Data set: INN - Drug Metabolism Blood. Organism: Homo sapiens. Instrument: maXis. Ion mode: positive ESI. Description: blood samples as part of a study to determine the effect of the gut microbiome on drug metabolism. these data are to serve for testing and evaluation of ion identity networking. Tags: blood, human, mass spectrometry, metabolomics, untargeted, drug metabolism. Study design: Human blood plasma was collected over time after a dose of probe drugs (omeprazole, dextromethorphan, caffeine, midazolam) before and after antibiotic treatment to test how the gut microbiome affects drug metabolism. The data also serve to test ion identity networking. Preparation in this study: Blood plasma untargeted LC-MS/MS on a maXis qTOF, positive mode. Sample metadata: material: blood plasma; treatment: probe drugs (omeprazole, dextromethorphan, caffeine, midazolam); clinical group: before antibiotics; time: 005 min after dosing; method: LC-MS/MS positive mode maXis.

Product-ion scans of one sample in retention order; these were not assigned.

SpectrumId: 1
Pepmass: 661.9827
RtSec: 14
masses: [661.986, 659.982, 636.843, 612.703, 594.849, 592.853, 536.822, 534.902, 512.909, 478.904, 468.746, 460.960, 456.702, 420.995, 406.778, 403.014, 398.738, 396.987, 370.742, 352.886, 320.794, 318.807, 304.940, 266.835, 234.901, 232.898, 218.917, 216.920, 208.892, 203.053, 197.043, 191.040, 134.015, 114.894, 112.896, 96.921]
heights: [17, 100, 9, 8, 19, 18, 8, 10, 18, 9, 8, 38, 8, 8, 11, 16, 8, 15, 8, 10, 8, 8, 8, 9, 13, 12, 10, 9, 8, 55, 10, 14, 11, 32, 27, 12]

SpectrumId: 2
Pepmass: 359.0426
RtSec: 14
masses: [359.044, 322.963, 315.057, 314.034, 313.031, 311.964, 302.938, 302.041, 301.038, 287.062, 283.029, 271.061, 270.050, 269.046, 260.004, 257.050, 255.032, 248.903, 243.034, 242.014, 238.851, 233.045, 226.007, 218.000, 205.036, 204.024, 199.992, 199.966, 189.067, 180.899, 177.055, 131.998, 114.891, 112.898, 96.924, 82.943]
heights: [100, 1, 2, 2, 2, 1, 1, 1, 6, 5, 1, 1, 2, 24, 1, 1, 4, 1, 1, 1, 1, 1, 1, 1, 2, 4, 5, 1, 1, 1, 1, 1, 2, 1, 2, 1]

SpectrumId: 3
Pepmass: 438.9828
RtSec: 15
masses: [421.014, 416.722, 404.010, 403.893, 403.006, 399.001, 396.992, 391.003, 382.034, 381.013, 359.060, 320.793, 308.786, 286.244, 282.917, 282.844, 282.079, 257.952, 256.820, 254.821, 222.889, 211.994, 207.012, 206.892, 200.837, 198.860, 196.865, 194.930, 191.035, 188.999, 149.991, 140.906, 138.907, 132.001, 114.892, 80.945]
heights: [4, 2, 16, 2, 100, 5, 6, 3, 8, 10, 4, 3, 3, 3, 3, 5, 3, 3, 4, 7, 2, 3, 4, 3, 2, 7, 6, 3, 5, 2, 5, 2, 4, 3, 2, 5]

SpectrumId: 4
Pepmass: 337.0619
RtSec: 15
masses: [337.061, 319.054, 293.066, 280.057, 279.055, 278.042, 277.038, 275.071, 265.068, 261.040, 260.821, 247.066, 233.047, 222.031, 221.087, 221.048, 219.026, 217.053, 204.023, 203.077, 191.050, 190.007, 182.040, 178.007, 176.021, 175.038, 163.048, 162.049, 160.033, 158.968, 156.875, 146.016, 138.051, 132.003, 112.894, 96.922]
heights: [100, 1, 2, 2, 12, 2, 1, 1, 1, 1, 1, 2, 3, 1, 2, 1, 1, 1, 13, 6, 1, 1, 2, 1, 1, 2, 1, 2, 2, 1, 1, 3, 2, 4, 1, 3]

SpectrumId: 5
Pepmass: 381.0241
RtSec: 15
masses: [381.025, 337.032, 293.071, 261.050, 256.817, 254.816, 232.845, 228.026, 219.081, 208.051, 207.017, 206.896, 203.100, 203.053, 200.856, 199.992, 198.866, 196.861, 164.928, 161.036, 140.905, 138.903, 96.925, 82.946, 80.948]
heights: [63, 7, 2, 2, 2, 3, 3, 6, 3, 2, 6, 7, 2, 100, 5, 9, 10, 3, 9, 3, 4, 2, 2, 7, 21]

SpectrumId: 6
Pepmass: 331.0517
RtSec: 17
masses: [331.052, 315.187, 306.986, 306.068, 305.067, 288.053, 287.117, 287.054, 269.113, 269.039, 261.076, 251.032, 243.058, 234.031, 233.930, 231.990, 231.100, 225.042, 219.087, 217.084, 216.072, 209.026, 207.044, 203.051, 185.958, 182.010, 181.064, 177.046, 162.046, 156.022, 151.058, 138.019, 128.002, 125.097, 109.877, 107.972]
heights: [100, 2, 2, 4, 15, 4, 2, 11, 3, 8, 5, 3, 7, 2, 2, 3, 2, 4, 2, 2, 2, 2, 7, 5, 2, 2, 3, 2, 2, 2, 2, 2, 2, 2, 2, 2]

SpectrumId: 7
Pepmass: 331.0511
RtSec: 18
masses: [331.053, 305.064, 305.000, 296.940, 289.052, 288.063, 287.798, 287.055, 270.046, 269.050, 261.072, 252.041, 249.072, 245.044, 243.066, 234.094, 233.077, 231.060, 225.052, 224.885, 207.044, 204.148, 203.052, 199.075, 198.016, 177.040, 173.926, 173.026, 171.044, 165.048, 164.923, 162.084, 150.991, 148.932, 96.923, 80.950]
heights: [100, 18, 2, 3, 2, 3, 3, 18, 4, 4, 2, 2, 8, 2, 7, 2, 2, 2, 5, 2, 2, 2, 4, 7, 2, 3, 3, 2, 3, 2, 2, 3, 2, 2, 5, 2]

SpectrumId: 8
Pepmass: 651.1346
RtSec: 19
masses: [651.133, 403.003, 360.043, 359.043, 337.060, 317.087, 316.083, 315.079, 301.035, 203.052]
heights: [29, 4, 5, 54, 5, 2, 16, 100, 3, 2]

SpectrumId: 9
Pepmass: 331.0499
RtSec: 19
masses: [331.052, 305.069, 295.020, 289.160, 289.062, 287.053, 270.049, 269.046, 251.022, 248.933, 243.065, 229.049, 226.048, 225.048, 212.840, 207.042, 201.054, 200.022, 199.077, 197.061, 197.017, 190.062, 187.075, 183.044, 181.075, 179.049, 173.033, 172.032, 154.019, 146.013, 145.025, 143.995, 132.040, 131.964, 130.019, 128.001]
heights: [100, 18, 7, 4, 11, 24, 3, 11, 4, 4, 24, 5, 5, 5, 4, 7, 5, 17, 6, 4, 4, 4, 7, 8, 5, 6, 7, 3, 5, 7, 5, 6, 4, 7, 3, 4]

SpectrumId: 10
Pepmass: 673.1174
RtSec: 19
masses: [673.116, 621.998, 597.989, 586.863, 571.132, 544.946, 529.476, 493.037, 460.967, 456.952, 454.965, 429.008, 418.982, 403.015, 383.042, 382.034, 381.972, 381.023, 375.012, 359.040, 353.041, 338.064, 337.060, 336.973, 323.015, 317.098, 316.078, 315.079, 270.048, 256.823, 255.031, 243.029, 233.052, 216.017, 199.991, 96.927]
heights: [100, 3, 2, 2, 3, 3, 3, 2, 4, 6, 6, 2, 5, 2, 2, 4, 3, 41, 4, 7, 3, 9, 57, 2, 4, 2, 9, 57, 2, 2, 5, 5, 2, 2, 3, 2]

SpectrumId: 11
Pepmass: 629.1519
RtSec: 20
masses: [629.154, 339.063, 338.066, 337.061, 315.079, 279.055, 204.024]
heights: [9, 4, 18, 100, 14, 3, 2]

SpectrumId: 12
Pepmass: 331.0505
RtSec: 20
masses: [331.052, 306.027, 305.063, 288.058, 287.052, 269.046, 251.022, 243.062, 226.988, 226.058, 225.052, 219.068, 211.220, 208.019, 207.042, 203.035, 202.041, 199.072, 198.003, 197.016, 192.016, 183.038, 182.099, 182.019, 181.064, 174.007, 159.020, 155.049, 128.002, 125.114, 118.013, 114.019, 97.990, 82.980]
heights: [100, 3, 14, 6, 12, 6, 4, 7, 4, 3, 11, 3, 5, 3, 4, 3, 3, 4, 4, 3, 4, 2, 2, 6, 4, 2, 3, 3, 5, 5, 4, 4, 4, 4]

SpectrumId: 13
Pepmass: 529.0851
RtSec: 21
masses: [527.119, 457.951, 440.898, 412.972, 410.873, 403.011, 402.957, 381.014, 376.136, 371.032, 361.052, 359.281, 359.043, 347.960, 347.029, 345.992, 342.992, 338.055, 337.062, 316.084, 315.054, 309.033, 306.207, 291.048, 275.261, 269.043, 251.956, 247.063, 236.994, 235.095, 206.981, 203.079, 200.856, 194.018, 191.021, 178.008]
heights: [3, 3, 3, 4, 3, 13, 4, 5, 5, 6, 6, 3, 41, 4, 6, 3, 4, 8, 100, 4, 4, 4, 7, 3, 3, 4, 3, 3, 4, 8, 4, 4, 3, 8, 8, 9]

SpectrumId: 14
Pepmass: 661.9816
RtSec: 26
masses: [661.989, 659.987, 659.930, 642.809, 622.033, 602.913, 599.807, 566.034, 559.009, 558.066, 550.951, 540.009, 534.067, 529.049, 528.873, 524.984, 501.067, 491.884, 481.982, 473.983, 431.829, 411.975, 396.978, 381.023, 375.016, 368.999, 364.010, 353.008, 316.079, 315.068, 312.925, 296.982, 237.999, 203.051, 170.060, 96.923]
heights: [23, 100, 14, 7, 82, 9, 9, 7, 8, 6, 6, 6, 8, 9, 9, 8, 7, 9, 11, 13, 5, 8, 11, 11, 11, 6, 9, 8, 8, 10, 10, 9, 15, 30, 11, 10]

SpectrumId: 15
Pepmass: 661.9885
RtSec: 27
masses: [659.987, 659.926, 655.916, 623.021, 622.035, 621.983, 558.030, 545.112, 524.787, 511.501, 494.962, 477.989, 477.029, 468.148, 433.416, 432.504, 415.959, 408.863, 391.975, 371.041, 360.019, 347.003, 332.963, 315.082, 313.027]
heights: [100, 7, 7, 13, 42, 6, 6, 4, 6, 7, 8, 9, 6, 9, 6, 4, 7, 7, 7, 11, 7, 5, 5, 29, 6]

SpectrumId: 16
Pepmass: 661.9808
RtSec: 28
masses: [659.984, 622.963, 622.034, 621.661, 621.446, 601.962, 564.059, 549.526, 546.838, 542.835, 540.022, 539.988, 478.992, 466.963, 444.069, 392.987, 381.018, 375.019, 346.032, 315.085, 306.988, 305.939, 250.975, 238.851, 164.914, 155.047]
heights: [100, 8, 23, 6, 6, 5, 6, 11, 5, 5, 7, 6, 4, 5, 5, 5, 6, 7, 7, 18, 8, 4, 10, 6, 8, 6]

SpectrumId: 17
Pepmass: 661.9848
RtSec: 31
masses: [659.985, 659.889, 647.233, 643.126, 622.056, 622.018, 608.946, 596.882, 570.000, 539.861, 436.731, 398.969, 388.888, 364.741, 359.050, 331.049, 328.950, 298.767, 280.843, 275.943, 256.822, 199.987, 98.997, 80.947]
heights: [100, 6, 5, 6, 9, 15, 6, 8, 7, 7, 5, 7, 7, 8, 4, 6, 4, 5, 5, 5, 7, 7, 8, 5]

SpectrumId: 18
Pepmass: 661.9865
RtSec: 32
masses: [661.979, 659.991, 659.927, 657.889, 623.039, 622.034, 622.005, 598.796, 569.818, 550.965, 518.916, 450.937, 446.004, 423.033, 422.961, 403.995, 398.005, 388.990, 381.027, 348.129, 327.017, 315.084, 216.956]
heights: [23, 100, 8, 6, 6, 21, 12, 6, 6, 5, 6, 5, 8, 7, 8, 5, 7, 7, 6, 5, 14, 8, 10]

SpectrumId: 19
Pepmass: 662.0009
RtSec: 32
masses: [661.999, 659.983, 659.926, 659.844, 646.935, 622.027, 621.982, 570.874, 562.800, 519.052, 503.043, 461.001, 432.870, 404.023, 402.969, 366.720, 228.920, 203.058, 84.108]
heights: [8, 100, 9, 9, 6, 45, 7, 7, 5, 10, 5, 8, 6, 5, 9, 10, 6, 9, 9]

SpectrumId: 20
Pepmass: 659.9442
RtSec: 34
masses: [623.971, 610.988, 544.904, 524.888, 511.043, 499.034, 464.957, 317.069, 316.073, 315.078, 313.037, 203.052, 80.948]
heights: [82, 98, 75, 88, 57, 100, 50, 55, 95, 82, 88, 80, 80]

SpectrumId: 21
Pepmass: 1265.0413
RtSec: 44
masses: [1225.461, 1201.531, 1086.670, 1052.555, 943.607, 925.782, 908.393, 898.253, 884.951, 880.848, 801.251, 773.917, 646.030, 645.011, 644.011, 480.713, 452.913]
heights: [5, 4, 6, 6, 9, 6, 5, 8, 6, 5, 5, 14, 16, 16, 100, 10, 8]

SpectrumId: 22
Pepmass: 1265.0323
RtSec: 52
masses: [1177.019, 860.182, 645.086, 645.022, 644.009, 643.948, 643.582, 641.246, 135.004]
heights: [6, 7, 5, 15, 100, 11, 8, 5, 10]

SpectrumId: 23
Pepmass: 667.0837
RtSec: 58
masses: [649.990, 626.082, 623.047, 622.638, 622.031, 621.841, 620.218, 610.979, 608.981, 573.947, 554.887, 534.852, 496.000, 385.977, 289.944, 276.923, 127.038]
heights: [6, 7, 17, 13, 100, 6, 9, 10, 8, 8, 10, 7, 11, 10, 7, 8, 9]

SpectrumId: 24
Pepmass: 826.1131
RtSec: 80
masses: [734.408, 732.868, 730.153, 726.002, 704.755, 704.639, 702.876, 695.777, 690.955, 683.317, 667.814, 663.824, 663.777, 658.744, 644.006, 624.013, 623.029, 622.032, 620.487, 550.000, 206.097, 205.095, 203.050, 188.073, 159.088, 82.944]
heights: [8, 7, 4, 5, 9, 6, 5, 6, 7, 8, 8, 8, 6, 8, 23, 10, 34, 100, 4, 6, 6, 37, 8, 17, 5, 4]

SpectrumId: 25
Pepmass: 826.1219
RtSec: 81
masses: [763.916, 761.899, 717.983, 714.891, 705.974, 701.211, 644.006, 629.942, 623.405, 623.035, 622.027, 621.936, 605.257, 602.028, 585.126, 550.860, 540.008, 512.755, 451.885, 349.942, 323.258, 305.991, 283.037, 258.803, 249.057, 211.133, 207.949, 207.099, 206.096, 206.068, 205.097, 205.021, 188.073, 170.063, 164.928, 118.065]
heights: [3, 4, 5, 6, 3, 4, 5, 4, 5, 20, 100, 7, 3, 4, 4, 3, 17, 3, 3, 4, 6, 4, 3, 3, 4, 4, 3, 4, 3, 4, 47, 4, 15, 7, 6, 5]

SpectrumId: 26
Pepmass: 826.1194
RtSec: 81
masses: [769.004, 747.014, 712.752, 707.020, 705.992, 675.861, 661.336, 644.007, 634.052, 624.030, 623.028, 622.026, 621.857, 617.949, 589.060, 476.988, 393.975, 352.938, 331.950, 267.912, 209.082, 207.092, 206.102, 205.127, 205.098, 203.054, 188.068, 146.060]
heights: [2, 3, 3, 2, 3, 3, 3, 12, 2, 4, 16, 100, 3, 2, 2, 2, 2, 3, 3, 3, 3, 3, 5, 2, 26, 3, 15, 10]

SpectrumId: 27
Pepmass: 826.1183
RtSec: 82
masses: [762.885, 749.063, 746.985, 715.922, 709.294, 695.856, 680.653, 672.939, 663.762, 644.015, 627.073, 624.033, 623.031, 622.030, 621.362, 591.880, 565.799, 554.355, 540.000, 478.000, 460.084, 457.062, 453.983, 428.973, 393.965, 361.077, 353.958, 249.061, 206.107, 205.105, 205.076, 203.061, 202.045, 189.080, 188.071, 183.091]
heights: [3, 3, 2, 4, 3, 4, 4, 3, 3, 5, 3, 8, 14, 100, 3, 3, 3, 4, 2, 4, 4, 3, 3, 4, 4, 3, 3, 2, 3, 13, 5, 5, 3, 3, 20, 4]

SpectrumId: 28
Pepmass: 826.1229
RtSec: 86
masses: [782.009, 644.009, 623.030, 622.028, 621.933, 381.041, 311.017, 249.058, 205.096, 188.069, 159.103]
heights: [2, 3, 16, 100, 2, 2, 2, 3, 26, 9, 3]

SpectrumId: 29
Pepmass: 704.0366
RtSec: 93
masses: [645.018, 644.011, 643.942, 352.007, 252.803]
heights: [23, 100, 3, 3, 2]

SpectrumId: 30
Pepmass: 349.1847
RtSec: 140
masses: [349.182, 323.028, 303.999, 280.999, 267.996, 262.987, 250.112, 163.007, 98.985, 80.950]
heights: [100, 8, 14, 4, 7, 11, 5, 7, 7, 4]

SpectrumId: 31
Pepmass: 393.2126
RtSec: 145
masses: [393.209, 366.899, 342.810, 331.189, 313.941, 308.978, 283.108, 243.939, 233.971, 129.043, 80.948]
heights: [100, 14, 5, 7, 7, 5, 7, 6, 8, 11, 9]

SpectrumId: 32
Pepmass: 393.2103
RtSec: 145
masses: [393.211, 358.020, 351.893, 350.882, 349.000, 339.002, 331.180, 331.005, 326.922, 312.014, 309.157, 297.062, 214.916, 203.982, 188.913, 159.016, 149.027, 135.999, 83.017, 80.945]
heights: [100, 5, 4, 2, 4, 4, 4, 2, 4, 3, 5, 4, 3, 3, 4, 5, 6, 4, 4, 4]

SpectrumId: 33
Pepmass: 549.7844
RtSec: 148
masses: [549.791, 548.282, 541.227, 493.995, 480.003, 476.264, 464.856, 460.958, 453.164, 453.015, 449.735, 446.935, 446.904, 443.228, 433.716, 430.170, 428.909, 387.850, 386.892, 338.055, 328.142, 324.113, 316.991, 313.118, 296.147, 296.084, 226.161, 216.113, 214.081, 202.122, 175.119, 170.069, 167.064, 138.064, 110.074]
heights: [100, 6, 5, 8, 6, 6, 5, 10, 9, 9, 8, 6, 6, 8, 5, 6, 6, 5, 8, 7, 11, 5, 5, 4, 17, 6, 7, 10, 7, 7, 6, 5, 9, 6, 15]

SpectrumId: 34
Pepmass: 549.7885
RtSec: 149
masses: [549.789, 548.063, 544.433, 541.291, 491.860, 490.310, 454.210, 376.152, 370.973, 357.150, 324.150, 324.100, 317.130, 315.012, 314.215, 313.181, 308.984, 298.122, 297.154, 296.157, 283.219, 271.027, 246.112, 224.978, 200.164, 199.066, 175.126, 165.086, 160.086, 145.046, 138.071, 110.071, 80.946]
heights: [100, 4, 2, 8, 4, 4, 3, 5, 6, 3, 12, 3, 5, 3, 7, 4, 5, 3, 6, 11, 4, 6, 3, 4, 4, 8, 5, 5, 4, 5, 4, 24, 3]

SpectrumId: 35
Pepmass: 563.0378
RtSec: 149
masses: [540.282, 525.034, 505.073, 484.868, 482.930, 480.180, 477.941, 468.018, 457.947, 449.935, 446.898, 441.793, 439.994, 420.780, 413.752, 408.923, 404.813, 398.981, 334.033, 326.993, 326.956, 313.020, 312.026, 295.009, 294.951, 294.013, 293.015, 271.043, 236.964, 224.925, 163.003, 156.013, 82.948]
heights: [7, 7, 7, 5, 4, 6, 4, 5, 4, 4, 4, 5, 3, 5, 4, 4, 5, 4, 3, 7, 6, 3, 6, 23, 4, 12, 100, 6, 4, 5, 7, 4, 6]

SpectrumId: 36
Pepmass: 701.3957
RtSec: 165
masses: [701.399, 686.135, 645.020, 644.009, 643.891, 642.301, 641.016, 638.925, 616.268, 567.102, 559.775, 531.173, 526.866, 480.803, 478.773, 438.765, 394.921, 333.005, 315.089, 240.867, 80.949]
heights: [17, 2, 12, 100, 2, 4, 6, 3, 2, 2, 2, 4, 3, 3, 2, 3, 4, 4, 3, 7, 5]

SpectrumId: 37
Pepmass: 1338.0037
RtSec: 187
masses: [1336.450, 1334.588, 1332.780, 1332.232, 1329.790, 1328.398, 1328.278, 1327.205, 1327.075, 1326.770, 1325.526, 1292.507, 1287.061, 1280.782, 1259.212, 984.465, 924.832, 904.846, 807.140, 644.012, 366.140, 292.100, 274.094, 204.083, 168.065, 138.056, 120.081]
heights: [22, 22, 20, 22, 22, 24, 21, 18, 18, 18, 24, 24, 26, 20, 20, 22, 20, 19, 23, 27, 100, 49, 76, 64, 49, 89, 28]

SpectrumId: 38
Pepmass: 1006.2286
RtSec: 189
masses: [937.639, 905.547, 902.385, 866.858, 847.812, 804.590, 802.690, 799.301, 792.695, 787.427, 769.734, 768.836, 731.828, 707.336, 694.396, 673.301, 655.099, 644.011, 643.919, 556.311, 530.169, 528.842, 386.243, 385.227, 385.196, 359.168, 286.156, 275.032, 270.973, 217.088, 204.087, 198.047, 186.097, 182.102, 132.987, 80.948]
heights: [6, 7, 6, 6, 12, 5, 6, 8, 5, 8, 6, 8, 5, 7, 7, 7, 8, 100, 9, 5, 6, 6, 9, 6, 6, 5, 6, 6, 5, 7, 8, 7, 5, 5, 7, 12]

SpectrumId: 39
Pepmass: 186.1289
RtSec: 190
masses: [186.129, 184.034, 182.150, 181.122, 165.109, 163.114, 163.089, 162.005, 161.968, 161.099, 148.975, 145.105, 144.993, 139.108, 127.097, 103.061, 99.062, 77.005]
heights: [24, 6, 11, 37, 21, 100, 12, 10, 7, 5, 10, 41, 17, 11, 21, 9, 6, 13]

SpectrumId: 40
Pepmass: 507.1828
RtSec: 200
masses: [505.203, 503.191, 502.177, 486.169, 485.165, 484.156, 483.083, 474.949, 468.170, 467.163, 466.149, 465.126, 464.130, 461.152, 459.115, 445.154, 444.152, 443.139, 425.133, 373.151, 366.852, 343.140, 311.200, 271.955, 234.947, 232.976, 218.022, 216.955, 214.966, 211.930, 210.935, 194.875, 181.997, 177.112, 158.968, 99.989]
heights: [18, 18, 15, 47, 86, 25, 30, 16, 16, 14, 17, 24, 47, 16, 18, 17, 24, 100, 23, 15, 16, 14, 28, 16, 43, 54, 14, 21, 28, 15, 16, 13, 14, 13, 16, 18]
